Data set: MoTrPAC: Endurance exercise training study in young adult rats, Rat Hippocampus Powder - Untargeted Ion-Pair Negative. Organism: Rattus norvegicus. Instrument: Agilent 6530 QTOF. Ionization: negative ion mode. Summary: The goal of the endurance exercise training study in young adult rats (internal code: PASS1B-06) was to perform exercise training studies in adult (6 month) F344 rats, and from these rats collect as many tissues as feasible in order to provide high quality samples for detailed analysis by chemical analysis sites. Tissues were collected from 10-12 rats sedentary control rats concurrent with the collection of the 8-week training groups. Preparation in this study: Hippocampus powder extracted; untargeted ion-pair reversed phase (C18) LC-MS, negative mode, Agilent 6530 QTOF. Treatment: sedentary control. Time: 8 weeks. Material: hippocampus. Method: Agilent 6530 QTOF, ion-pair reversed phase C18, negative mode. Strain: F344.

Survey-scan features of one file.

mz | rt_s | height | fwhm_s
610.375 | 952 | 1.7e3 | 13
411.252 | 952 | 9.6e2 | 6
611.369 | 953 | 2.4e3 | 9
566.383 | 953 | 2.2e3 | 10
414.227 | 953 | 1.4e3 | 11
771.461 | 953 | 1.3e3 | 7
898.510 | 953 | 1.2e3 | 13
654.337 | 953 | 1.2e3 | 7
597.356 | 953 | 1.2e3 | 13
800.394 | 953 | 1.1e3 | 6
569.358 | 954 | 3.8e3 | 12
701.400 | 954 | 1.7e3 | 7
755.447 | 954 | 1.7e3 | 9
433.334 | 954 | 1.5e3 | 5
712.438 | 954 | 1.5e3 | 8
450.299 | 954 | 1.1e3 | 8
698.422 | 954 | 1.0e3 | 14
715.415 | 955 | 3.8e3 | 10
907.530 | 955 | 1.6e3 | 15
692.441 | 955 | 1.4e3 | 6
390.307 | 955 | 1.2e3 | 7
1033.371 | 955 | 1.0e3 | 9
1194.719 | 956 | 1.4e3 | 4
712.443 | 956 | 1.1e3 | 14
1075.151 | 957 | 2.3e3 | 6
1150.695 | 957 | 2.1e3 | 7
647.290 | 957 | 1.7e3 | 7
1160.128 | 957 | 1.6e3 | 5
644.321 | 957 | 1.4e3 | 4
1012.181 | 957 | 1.3e3 | 5
829.265 | 957 | 1.2e3 | 11
1147.718 | 957 | 1.0e3 | 8
820.219 | 958 | 4.7e3 | 6
990.174 | 958 | 3.4e3 | 5
562.312 | 958 | 3.4e3 | 6
552.351 | 958 | 3.2e3 | 7
1106.670 | 958 | 3.2e3 | 8
905.197 | 958 | 3.1e3 | 7
562.356 | 958 | 2.6e3 | 8
574.333 | 958 | 2.0e3 | 9
499.362 | 958 | 1.4e3 | 12
744.286 | 958 | 1.0e3 | 13
416.309 | 958 | 1.0e3 | 15
702.403 | 958 | 9.3e2 | 9
349.241 | 959 | 2.5e3 | 5
496.310 | 959 | 1.1e3 | 20
729.598 | 959 | 9.1e2 | 10
1062.644 | 960 | 4.4e3 | 6
1059.670 | 960 | 3.3e3 | 6
1003.672 | 960 | 3.1e3 | 5
1103.692 | 960 | 1.6e3 | 9
789.445 | 960 | 1.4e3 | 5
834.532 | 960 | 1.2e3 | 11
1173.628 | 960 | 1.0e3 | 8
1015.642 | 961 | 4.3e3 | 8
1066.673 | 961 | 1.4e3 | 7
848.546 | 961 | 1.3e3 | 13
835.541 | 961 | 1.1e3 | 6
834.335 | 961 | 9.3e2 | 11
752.333 | 962 | 2.6e3 | 9
1022.647 | 962 | 2.2e3 | 7
749.358 | 962 | 2.2e3 | 10
1105.738 | 962 | 1.9e3 | 6
746.384 | 962 | 1.3e3 | 12
1051.512 | 962 | 1.1e3 | 13
828.608 | 962 | 1.1e3 | 7
919.315 | 962 | 1.0e3 | 8
971.616 | 963 | 4.7e3 | 7
863.574 | 963 | 3.7e3 | 6
923.865 | 963 | 1.6e3 | 7
948.556 | 963 | 1.5e3 | 7
1167.834 | 963 | 1.3e3 | 5
611.526 | 963 | 1.3e3 | 5
618.433 | 964 | 3.6e3 | 7
501.243 | 964 | 3.1e3 | 7
978.622 | 964 | 2.8e3 | 7
506.326 | 964 | 2.4e3 | 9
508.341 | 964 | 2.4e3 | 10
425.188 | 964 | 2.3e3 | 8
811.677 | 964 | 2.3e3 | 5
305.249 | 964 | 2.2e3 | 14
945.577 | 964 | 2.0e3 | 6
976.648 | 964 | 1.8e3 | 7
589.195 | 964 | 1.7e3 | 7
143.992 | 964 | 1.6e3 | 13
586.532 | 964 | 1.6e3 | 5
697.462 | 964 | 1.6e3 | 5
568.364 | 964 | 1.5e3 | 17
700.433 | 964 | 1.5e3 | 4
790.584 | 964 | 1.3e3 | 29
1123.809 | 964 | 1.2e3 | 7
922.287 | 964 | 1.2e3 | 13
584.341 | 964 | 1.1e3 | 10
1020.672 | 964 | 1.0e3 | 6
390.227 | 964 | 9.1e2 | 12
931.615 | 965 | 4.3e3 | 8
504.217 | 965 | 2.9e3 | 9
1079.782 | 965 | 1.7e3 | 5
588.363 | 965 | 1.6e3 | 10
583.245 | 965 | 1.6e3 | 5
437.145 | 965 | 1.6e3 | 7
837.309 | 965 | 1.5e3 | 10
558.330 | 965 | 1.4e3 | 15
592.169 | 965 | 1.1e3 | 7
839.537 | 966 | 4.6e3 | 7
886.542 | 966 | 4.0e3 | 8
507.191 | 966 | 2.2e3 | 9
1035.756 | 966 | 1.6e3 | 4
510.165 | 966 | 1.3e3 | 9
630.384 | 966 | 1.3e3 | 7
1083.815 | 966 | 1.3e3 | 5
586.221 | 966 | 1.2e3 | 7
1134.731 | 966 | 1.2e3 | 4
1127.837 | 966 | 9.2e2 | 4
887.593 | 967 | 4.7e3 | 7
934.595 | 967 | 3.4e3 | 7
842.514 | 967 | 2.0e3 | 8
866.301 | 967 | 1.8e3 | 8
890.571 | 968 | 3.2e3 | 7
795.514 | 968 | 2.6e3 | 8
1088.656 | 968 | 2.6e3 | 7
1044.633 | 968 | 2.3e3 | 8
846.542 | 968 | 2.2e3 | 8
1041.658 | 968 | 1.6e3 | 9
951.278 | 968 | 1.5e3 | 10
751.486 | 968 | 1.5e3 | 9
1132.684 | 968 | 1.4e3 | 9
1085.683 | 968 | 1.3e3 | 5
781.323 | 968 | 1.2e3 | 11
798.485 | 968 | 1.2e3 | 11
904.554 | 968 | 1.0e3 | 19
696.347 | 969 | 3.0e3 | 6
997.631 | 969 | 2.3e3 | 8
799.541 | 970 | 4.4e3 | 7
1000.605 | 970 | 3.4e3 | 7
732.455 | 970 | 2.3e3 | 8
641.475 | 970 | 2.1e3 | 6
802.514 | 970 | 1.2e3 | 8
495.300 | 970 | 1.0e3 | 11
413.269 | 971 | 3.1e3 | 6
956.580 | 971 | 2.6e3 | 9
953.604 | 971 | 2.2e3 | 7
889.595 | 971 | 2.0e3 | 6
669.459 | 971 | 2.0e3 | 9
854.628 | 971 | 1.9e3 | 6
1048.663 | 971 | 1.7e3 | 6
463.161 | 971 | 1.5e3 | 8
1001.656 | 971 | 1.4e3 | 9
644.448 | 971 | 1.2e3 | 5
939.738 | 971 | 9.1e2 | 6
667.488 | 972 | 4.0e3 | 7
670.463 | 972 | 4.0e3 | 6
451.205 | 972 | 4.0e3 | 6
416.243 | 972 | 3.1e3 | 7
755.516 | 972 | 2.9e3 | 8
912.555 | 972 | 2.1e3 | 9
527.258 | 972 | 2.1e3 | 8
1004.637 | 972 | 1.7e3 | 9
889.725 | 972 | 1.5e3 | 4
949.881 | 972 | 1.4e3 | 13
824.607 | 972 | 1.2e3 | 26
830.628 | 972 | 1.1e3 | 8
909.577 | 973 | 2.5e3 | 7
533.207 | 973 | 2.0e3 | 7
615.211 | 973 | 1.2e3 | 6
530.233 | 974 | 2.7e3 | 10
865.556 | 974 | 2.5e3 | 5
611.544 | 974 | 2.0e3 | 10
711.491 | 974 | 2.0e3 | 10
958.630 | 974 | 1.3e3 | 9
1026.197 | 974 | 1.2e3 | 5
612.236 | 974 | 1.0e3 | 8
795.539 | 974 | 1.0e3 | 6
913.608 | 975 | 2.7e3 | 6
916.584 | 975 | 2.4e3 | 8
821.539 | 975 | 1.5e3 | 4
771.473 | 975 | 9.9e2 | 4
960.609 | 976 | 2.0e3 | 9
1122.995 | 976 | 1.3e3 | 32
869.579 | 977 | 3.4e3 | 8
804.224 | 977 | 3.1e3 | 8
974.179 | 977 | 2.7e3 | 5
868.552 | 977 | 2.1e3 | 12
872.560 | 977 | 2.1e3 | 7
546.317 | 977 | 1.9e3 | 9
1059.157 | 977 | 1.6e3 | 8
472.003 | 977 | 1.5e3 | 39
777.499 | 977 | 1.0e3 | 5
545.282 | 977 | 1.0e3 | 57
719.247 | 978 | 3.7e3 | 7
889.200 | 978 | 2.2e3 | 7
418.298 | 978 | 1.8e3 | 6
826.575 | 978 | 1.0e3 | 9
634.270 | 979 | 3.3e3 | 7
825.562 | 979 | 2.4e3 | 7
781.532 | 979 | 1.9e3 | 7
492.320 | 980 | 1.5e3 | 30
231.944 | 981 | 1.7e3 | 23
737.502 | 981 | 1.1e3 | 5
1144.135 | 981 | 9.9e2 | 11
